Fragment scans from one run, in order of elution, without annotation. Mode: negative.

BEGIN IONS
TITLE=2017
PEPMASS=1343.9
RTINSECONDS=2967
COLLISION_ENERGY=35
1242.6 999
END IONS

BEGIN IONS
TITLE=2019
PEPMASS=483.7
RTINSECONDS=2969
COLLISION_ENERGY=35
253.1 114
293.2 234
311.1 114
333.1 106
339.2 168
353.2 218
379.8 139
399.2 123
415.1 150
419.1 131
420.5 392
424.5 194
436.1 241
437.1 234
438.1 720
439.4 157
445.3 160
448.0 673
452.8 343
465.3 469
465.9 999
466.5 120
END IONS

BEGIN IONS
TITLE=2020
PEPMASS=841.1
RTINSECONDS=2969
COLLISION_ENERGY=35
285.5 408
730.0 248
773.4 479
780.3 91
794.8 212
822.9 652
824.0 999
825.1 106
839.4 446
END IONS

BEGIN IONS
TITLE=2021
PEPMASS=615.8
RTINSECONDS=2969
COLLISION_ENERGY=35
396.4 369
465.6 302
467.5 198
512.7 90
520.0 84
522.2 345
524.1 290
527.1 191
527.9 394
531.3 117
551.8 128
568.7 131
569.4 142
571.9 709
574.9 328
581.4 213
583.8 119
588.6 128
592.3 180
597.1 999
597.9 119
607.1 631
END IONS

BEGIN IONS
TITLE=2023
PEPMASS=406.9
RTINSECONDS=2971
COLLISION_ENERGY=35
293.1 124
311.0 999
360.3 65
361.1 139
388.8 336
END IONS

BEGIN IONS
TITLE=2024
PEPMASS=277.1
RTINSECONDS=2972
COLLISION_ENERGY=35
141.2 76
165.5 40
199.3 96
200.8 40
215.2 135
231.1 42
233.2 68
241.0 59
243.1 63
259.1 999
END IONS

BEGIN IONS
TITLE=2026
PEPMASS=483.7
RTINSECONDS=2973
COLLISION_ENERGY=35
231.1 177
267.5 217
349.3 90
399.2 80
413.2 179
421.4 382
432.4 303
435.8 199
437.1 274
438.4 361
439.3 301
440.3 111
448.0 567
448.6 97
451.6 390
453.8 133
456.0 121
464.8 999
466.1 455
467.2 90
468.4 252
484.1 393
END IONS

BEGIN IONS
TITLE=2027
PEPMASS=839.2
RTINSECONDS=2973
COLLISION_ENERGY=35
777.2 232
792.1 605
793.7 976
816.2 855
821.2 999
END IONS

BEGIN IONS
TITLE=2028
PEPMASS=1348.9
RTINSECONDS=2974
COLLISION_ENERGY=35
1222.7 352
1302.4 128
1310.0 999
END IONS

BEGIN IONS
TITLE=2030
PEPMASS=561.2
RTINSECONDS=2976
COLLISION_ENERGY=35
375.0 50
391.5 49
434.3 150
445.1 172
462.0 47
465.9 56
487.0 61
497.1 121
497.9 322
498.9 86
514.9 999
516.0 245
518.0 110
524.2 48
543.0 491
543.8 178
546.6 69
552.5 345
END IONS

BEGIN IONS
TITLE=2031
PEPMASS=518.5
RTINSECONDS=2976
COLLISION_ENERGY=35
325.1 61
330.1 137
356.5 198
370.5 241
378.8 290
414.8 196
450.1 178
451.0 95
461.8 132
472.0 999
473.2 449
474.5 481
475.6 294
482.3 740
483.3 184
495.7 205
499.8 669
500.5 505
509.0 249
509.7 180
518.4 53
END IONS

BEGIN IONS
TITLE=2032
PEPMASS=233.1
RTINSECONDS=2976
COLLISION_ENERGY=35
215.2 999
216.9 55
END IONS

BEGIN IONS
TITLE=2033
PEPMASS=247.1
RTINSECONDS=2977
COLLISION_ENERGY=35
185.0 44
203.0 44
229.2 999
END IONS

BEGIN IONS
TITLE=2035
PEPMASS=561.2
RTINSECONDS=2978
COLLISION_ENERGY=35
197.0 111
313.0 258
338.0 74
445.6 83
469.1 66
486.9 99
488.2 174
498.7 43
515.0 267
515.9 76
517.6 204
532.1 78
533.2 66
537.8 287
538.6 220
543.1 999
543.9 195
545.0 46
547.1 50
552.0 123
552.7 114
560.9 57
END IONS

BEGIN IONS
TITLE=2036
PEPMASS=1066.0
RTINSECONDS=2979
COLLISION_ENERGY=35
854.4 41
906.0 999
1021.6 48
END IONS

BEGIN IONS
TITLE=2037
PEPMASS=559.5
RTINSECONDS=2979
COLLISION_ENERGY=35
341.2 174
385.2 409
413.9 160
422.2 183
443.3 118
463.2 350
467.0 300
473.8 359
478.8 472
485.9 245
487.1 301
512.9 860
515.4 737
516.1 392
520.6 999
521.2 155
522.8 351
526.9 848
528.3 222
532.0 701
540.9 927
542.4 319
END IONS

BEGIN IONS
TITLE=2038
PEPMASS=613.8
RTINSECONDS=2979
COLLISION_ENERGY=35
293.0 126
371.1 363
440.2 191
476.1 185
507.5 179
517.3 526
526.1 154
527.8 126
540.5 395
545.4 508
559.8 318
567.1 663
568.0 551
569.0 260
574.0 307
577.4 245
584.4 284
586.0 149
591.0 999
592.3 862
595.0 987
596.0 418
END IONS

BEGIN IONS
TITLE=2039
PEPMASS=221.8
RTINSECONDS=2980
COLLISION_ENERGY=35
95.0 82
96.8 62
111.0 82
140.0 85
153.0 170
163.1 120
165.2 91
178.0 208
178.8 159
179.8 105
185.8 144
191.2 74
203.0 689
204.1 999
205.9 347
219.0 44
END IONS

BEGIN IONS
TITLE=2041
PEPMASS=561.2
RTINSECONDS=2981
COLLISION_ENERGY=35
201.1 40
344.9 146
372.9 44
413.3 44
445.2 77
459.9 51
502.0 69
504.2 71
507.9 162
515.1 347
525.3 139
529.0 103
530.8 55
532.1 64
542.0 252
543.1 999
543.8 84
552.2 123
END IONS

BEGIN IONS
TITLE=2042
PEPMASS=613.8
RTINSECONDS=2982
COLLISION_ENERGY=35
278.3 73
517.8 174
522.9 179
524.0 72
530.1 61
537.2 75
549.8 213
550.8 197
551.9 335
556.1 179
567.1 70
567.8 104
569.2 456
569.8 72
578.0 165
585.2 157
589.1 66
591.4 52
595.3 999
596.1 128
596.8 163
604.5 286
END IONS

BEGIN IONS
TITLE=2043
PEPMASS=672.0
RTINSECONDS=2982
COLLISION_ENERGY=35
289.8 289
400.2 81
409.5 181
485.8 122
502.8 241
576.2 158
609.1 302
611.0 284
617.8 67
625.8 999
628.0 75
639.7 114
648.9 153
650.0 845
653.8 696
661.0 157
661.7 139
662.9 522
664.0 254
END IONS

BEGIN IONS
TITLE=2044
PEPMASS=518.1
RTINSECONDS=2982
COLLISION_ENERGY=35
162.9 283
228.0 197
313.4 77
382.3 234
433.3 539
444.7 276
455.2 184
460.1 321
463.9 289
471.6 512
472.9 279
473.6 133
479.0 275
482.1 216
482.8 135
483.4 450
488.0 123
490.9 100
498.4 92
499.9 617
503.9 228
508.8 999
END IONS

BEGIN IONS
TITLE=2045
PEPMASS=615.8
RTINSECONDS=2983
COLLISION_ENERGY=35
291.1 86
301.2 70
359.2 341
384.7 105
455.3 115
467.4 286
479.2 89
500.0 126
515.2 165
519.6 222
535.0 70
546.7 169
559.3 152
567.4 80
569.3 366
569.9 189
584.9 172
585.5 158
597.4 999
598.2 168
606.8 161
607.6 235
END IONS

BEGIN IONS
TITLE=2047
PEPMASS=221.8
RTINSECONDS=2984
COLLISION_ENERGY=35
129.0 97
151.1 142
175.1 94
177.2 187
178.0 175
187.0 213
193.1 48
200.1 88
203.2 968
203.9 999
205.0 324
221.8 84
END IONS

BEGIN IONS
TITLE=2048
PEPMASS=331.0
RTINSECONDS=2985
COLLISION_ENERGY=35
235.0 241
269.2 77
277.2 43
285.1 999
287.0 67
295.2 290
311.0 50
313.2 610
END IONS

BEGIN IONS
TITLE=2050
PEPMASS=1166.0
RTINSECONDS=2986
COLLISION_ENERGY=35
805.9 133
1006.0 999
1041.8 58
END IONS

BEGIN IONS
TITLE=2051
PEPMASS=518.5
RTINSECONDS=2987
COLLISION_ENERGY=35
261.8 93
263.4 110
318.4 202
370.1 80
376.2 371
405.4 132
427.5 134
430.2 302
433.6 258
443.0 499
454.0 132
455.4 169
459.4 206
460.0 164
472.2 472
473.3 283
482.3 243
495.6 174
499.1 128
500.0 999
501.0 701
508.9 89
END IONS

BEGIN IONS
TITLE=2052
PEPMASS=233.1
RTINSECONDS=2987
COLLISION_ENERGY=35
215.1 999
END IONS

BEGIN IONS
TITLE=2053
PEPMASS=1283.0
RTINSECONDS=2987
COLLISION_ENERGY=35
1168.3 999
END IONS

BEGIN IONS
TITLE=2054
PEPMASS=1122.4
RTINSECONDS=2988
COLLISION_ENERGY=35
926.6 298
984.2 408
1027.2 172
1098.6 209
1104.1 999
END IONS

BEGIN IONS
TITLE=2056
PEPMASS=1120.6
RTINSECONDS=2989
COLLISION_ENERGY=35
756.1 121
1073.3 200
1107.2 411
1111.9 999
END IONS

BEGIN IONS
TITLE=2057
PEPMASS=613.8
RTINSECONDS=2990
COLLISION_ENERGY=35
319.4 112
370.1 557
423.4 284
469.4 163
483.0 202
491.3 339
498.2 230
517.3 354
521.0 199
522.9 110
545.2 278
549.9 334
552.2 144
567.3 734
568.0 114
577.3 144
578.1 198
582.3 369
595.1 685
596.1 999
605.5 671
609.0 142
END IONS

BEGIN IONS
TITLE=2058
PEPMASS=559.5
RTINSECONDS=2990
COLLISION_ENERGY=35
282.9 109
313.2 582
345.9 134
436.4 174
445.0 113
447.2 153
452.7 395
459.3 269
469.6 141
480.0 151
495.4 275
512.9 922
514.0 204
515.3 453
516.1 410
523.0 576
528.8 155
531.9 133
537.1 169
539.3 427
540.9 580
541.8 999
END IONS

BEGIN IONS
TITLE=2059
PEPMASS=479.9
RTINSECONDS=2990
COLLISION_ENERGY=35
291.1 191
331.6 303
334.2 129
367.2 140
374.9 116
384.3 213
393.2 231
415.8 189
419.1 132
426.3 336
433.2 467
435.2 246
436.1 492
437.3 175
443.5 381
444.1 236
448.3 101
461.8 999
462.7 120
463.4 143
464.8 135
471.4 150
END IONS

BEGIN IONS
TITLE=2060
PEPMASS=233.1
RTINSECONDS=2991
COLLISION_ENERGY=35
215.1 999
END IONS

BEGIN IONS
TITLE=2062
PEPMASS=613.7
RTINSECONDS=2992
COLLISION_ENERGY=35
343.2 151
385.4 155
386.1 107
425.3 172
467.2 229
507.4 151
517.3 115
518.2 300
539.1 144
545.0 288
551.5 488
567.0 999
567.7 169
570.1 149
572.7 155
583.4 361
591.0 259
594.0 449
595.3 710
596.0 291
597.1 261
605.3 220
END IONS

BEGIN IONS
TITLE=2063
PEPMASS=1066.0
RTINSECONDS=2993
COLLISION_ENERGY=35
806.0 40
906.0 999
END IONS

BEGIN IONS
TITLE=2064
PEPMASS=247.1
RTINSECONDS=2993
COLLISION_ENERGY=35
229.2 999
END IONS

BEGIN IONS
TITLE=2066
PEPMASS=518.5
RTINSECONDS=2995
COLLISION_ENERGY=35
307.5 97
364.2 396
380.2 153
388.4 320
422.0 500
441.3 106
447.5 104
450.2 229
453.9 212
457.0 289
472.1 343
473.1 135
474.3 813
479.1 151
485.9 117
495.8 109
498.0 310
499.7 656
501.2 448
503.0 125
509.1 999
516.8 243
END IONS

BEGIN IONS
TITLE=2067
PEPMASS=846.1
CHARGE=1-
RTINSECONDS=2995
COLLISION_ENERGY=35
650.1 361
685.2 746
749.5 489
768.6 545
797.3 578
799.9 277
801.5 268
802.4 999
803.2 221
828.0 973
END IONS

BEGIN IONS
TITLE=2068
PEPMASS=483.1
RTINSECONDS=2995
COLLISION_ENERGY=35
267.4 120
285.0 375
291.2 277
332.0 126
335.2 176
346.1 283
354.2 123
393.3 166
397.0 147
399.0 159
406.2 400
436.6 241
437.3 458
439.1 612
440.1 117
446.3 523
454.5 485
455.9 172
460.9 178
465.1 999
475.0 227
482.9 331
END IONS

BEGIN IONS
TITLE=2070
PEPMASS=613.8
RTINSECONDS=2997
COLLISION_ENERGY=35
384.3 313
433.4 187
468.1 162
472.3 224
517.1 166
521.9 180
525.1 212
533.9 309
549.1 228
551.1 212
567.0 751
568.0 833
568.6 220
569.6 392
570.6 404
581.9 606
583.8 262
593.2 271
595.2 999
596.0 820
604.4 340
613.9 424
END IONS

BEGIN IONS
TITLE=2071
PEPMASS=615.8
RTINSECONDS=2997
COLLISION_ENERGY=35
313.1 444
351.2 710
407.6 322
435.3 190
467.1 225
487.9 157
540.9 299
547.6 200
553.8 255
558.0 663
569.4 999
571.1 202
578.9 744
580.1 183
587.9 403
597.0 497
597.9 346
598.7 418
600.9 204
606.3 170
606.9 211
616.0 768
END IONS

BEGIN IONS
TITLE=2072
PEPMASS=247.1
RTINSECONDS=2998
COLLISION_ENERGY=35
229.2 999
END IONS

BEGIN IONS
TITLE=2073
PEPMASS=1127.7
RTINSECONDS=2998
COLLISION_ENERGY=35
1030.0 539
1059.5 484
1073.9 257
1105.1 999
1108.9 82
END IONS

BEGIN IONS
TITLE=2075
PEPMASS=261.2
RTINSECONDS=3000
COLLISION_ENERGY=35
215.0 64
217.0 76
225.1 48
243.2 999
245.2 61
END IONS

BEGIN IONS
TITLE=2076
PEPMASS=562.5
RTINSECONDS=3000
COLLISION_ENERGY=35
278.9 201
357.8 414
417.2 188
430.3 522
462.1 227
467.1 349
473.7 235
490.2 167
505.0 189
507.5 126
516.1 999
516.9 840
517.8 782
519.3 552
525.9 353
526.8 221
540.4 209
541.8 828
544.2 186
544.9 843
545.6 282
554.0 200
END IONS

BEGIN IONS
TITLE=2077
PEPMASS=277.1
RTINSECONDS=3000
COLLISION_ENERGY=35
199.0 169
215.2 190
231.0 66
233.0 126
241.1 57
259.2 999
262.0 92
END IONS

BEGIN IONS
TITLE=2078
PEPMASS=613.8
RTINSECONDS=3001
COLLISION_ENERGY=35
296.4 229
464.9 59
480.4 59
501.2 162
518.3 114
525.1 142
531.2 178
545.1 147
545.8 286
554.8 77
555.4 194
566.2 83
567.0 291
567.7 84
568.8 607
573.3 248
577.0 290
577.7 466
581.6 172
595.8 999
END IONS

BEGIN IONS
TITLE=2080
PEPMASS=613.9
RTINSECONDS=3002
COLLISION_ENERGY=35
337.0 136
361.2 239
440.2 221
527.0 145
531.1 41
540.0 112
545.2 160
545.9 238
547.6 83
551.1 62
555.0 250
556.1 184
565.6 229
567.5 866
569.2 419
570.7 400
585.2 96
592.0 58
595.2 999
596.2 291
597.4 138
613.8 93
END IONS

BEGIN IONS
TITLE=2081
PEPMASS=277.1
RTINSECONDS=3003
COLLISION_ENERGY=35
199.1 136
201.1 64
215.2 208
231.5 68
233.1 68
241.1 70
259.2 999
END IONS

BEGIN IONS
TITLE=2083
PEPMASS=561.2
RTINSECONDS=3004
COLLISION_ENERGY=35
227.0 46
289.2 46
357.0 71
397.3 94
414.8 67
443.5 95
457.4 88
478.0 46
479.0 154
486.4 144
489.1 41
497.9 66
515.1 383
515.9 80
516.9 155
523.0 86
539.0 91
539.7 222
543.1 999
547.7 66
END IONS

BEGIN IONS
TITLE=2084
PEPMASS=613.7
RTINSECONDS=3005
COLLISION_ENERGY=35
314.1 133
421.2 234
429.7 140
467.0 199
470.6 196
486.5 219
523.3 129
525.0 142
544.8 127
562.2 102
566.9 673
568.0 645
569.2 124
570.6 209
575.1 234
577.4 314
581.3 234
586.8 189
594.9 999
595.8 227
596.8 224
597.9 157
END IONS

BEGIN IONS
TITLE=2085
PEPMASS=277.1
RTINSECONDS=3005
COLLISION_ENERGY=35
199.2 105
215.2 76
233.1 99
241.2 141
246.8 45
259.2 999
END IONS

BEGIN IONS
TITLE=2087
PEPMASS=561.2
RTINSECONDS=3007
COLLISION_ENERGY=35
298.2 201
301.4 74
423.9 90
455.8 105
457.3 257
469.2 124
473.3 80
476.0 165
481.1 231
498.6 190
503.5 87
515.1 605
515.9 92
517.8 401
518.5 73
523.4 121
524.1 74
537.4 386
540.1 113
542.8 999
551.5 177
558.7 92
END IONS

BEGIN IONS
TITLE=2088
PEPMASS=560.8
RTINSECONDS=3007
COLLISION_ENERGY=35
333.1 70
349.3 95
408.9 134
433.3 117
462.4 487
463.4 85
465.4 306
470.1 92
471.0 73
486.0 66
489.4 123
514.1 754
514.9 937
516.7 189
528.3 270
532.3 105
537.6 212
540.8 73
542.2 999
543.0 799
551.4 552
560.8 108
END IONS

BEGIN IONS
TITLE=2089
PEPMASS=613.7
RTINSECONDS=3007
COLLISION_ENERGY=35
313.1 247
342.7 135
351.5 114
423.2 289
427.4 97
431.5 254
521.3 179
536.9 72
551.8 138
563.9 620
567.1 188
568.1 168
569.7 252
578.1 282
579.8 387
581.9 125
584.1 106
594.6 317
596.0 987
604.0 999
606.4 320
612.0 132
END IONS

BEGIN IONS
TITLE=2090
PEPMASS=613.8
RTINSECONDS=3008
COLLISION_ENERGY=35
325.1 43
329.3 48
441.1 85
468.1 135
470.3 65
487.9 76
517.5 99
519.7 210
539.8 62
543.1 87
550.4 154
566.8 201
569.9 92
576.1 115
578.8 91
585.5 146
590.2 444
595.1 315
595.8 194
596.8 72
601.6 128
604.5 999
END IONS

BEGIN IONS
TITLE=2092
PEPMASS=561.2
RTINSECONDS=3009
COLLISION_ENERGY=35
279.3 50
313.1 110
406.9 312
424.6 73
428.2 59
435.0 52
463.3 81
471.1 69
486.9 169
493.0 225
500.0 48
501.4 74
515.1 999
517.4 423
523.4 50
525.0 99
526.1 146
530.6 116
537.8 321
542.8 488
552.1 285
END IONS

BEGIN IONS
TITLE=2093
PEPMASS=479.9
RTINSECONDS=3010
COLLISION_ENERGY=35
231.2 140
253.3 126
311.1 179
332.1 311
333.2 213
335.3 251
349.4 122
383.3 126
387.2 219
407.6 139
415.1 176
416.4 139
424.7 492
429.4 162
433.2 429
434.1 606
435.4 355
444.0 175
447.3 194
457.0 142
461.3 999
463.2 123
END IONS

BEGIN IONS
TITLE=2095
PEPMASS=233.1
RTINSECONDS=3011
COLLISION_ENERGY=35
215.2 999
END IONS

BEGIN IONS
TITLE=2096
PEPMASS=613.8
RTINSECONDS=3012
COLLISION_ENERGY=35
279.1 255
311.2 265
337.0 501
364.1 626
414.5 280
425.0 215
457.3 417
517.3 520
527.3 665
528.8 343
546.0 548
549.9 322
567.5 730
569.3 582
569.9 679
575.5 787
576.9 290
586.5 281
593.4 289
595.1 642
596.4 999
605.9 598
END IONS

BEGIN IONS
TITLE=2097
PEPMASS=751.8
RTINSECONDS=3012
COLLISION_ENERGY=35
495.0 354
606.9 284
626.4 130
640.2 537
642.0 483
646.2 148
653.4 95
676.5 158
682.2 124
711.9 999
715.5 235
724.6 184
733.7 332
734.5 176
742.0 579
END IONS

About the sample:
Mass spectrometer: LTQ-FT (Thermo Fisher Scientific)
This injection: a blank or control run
Data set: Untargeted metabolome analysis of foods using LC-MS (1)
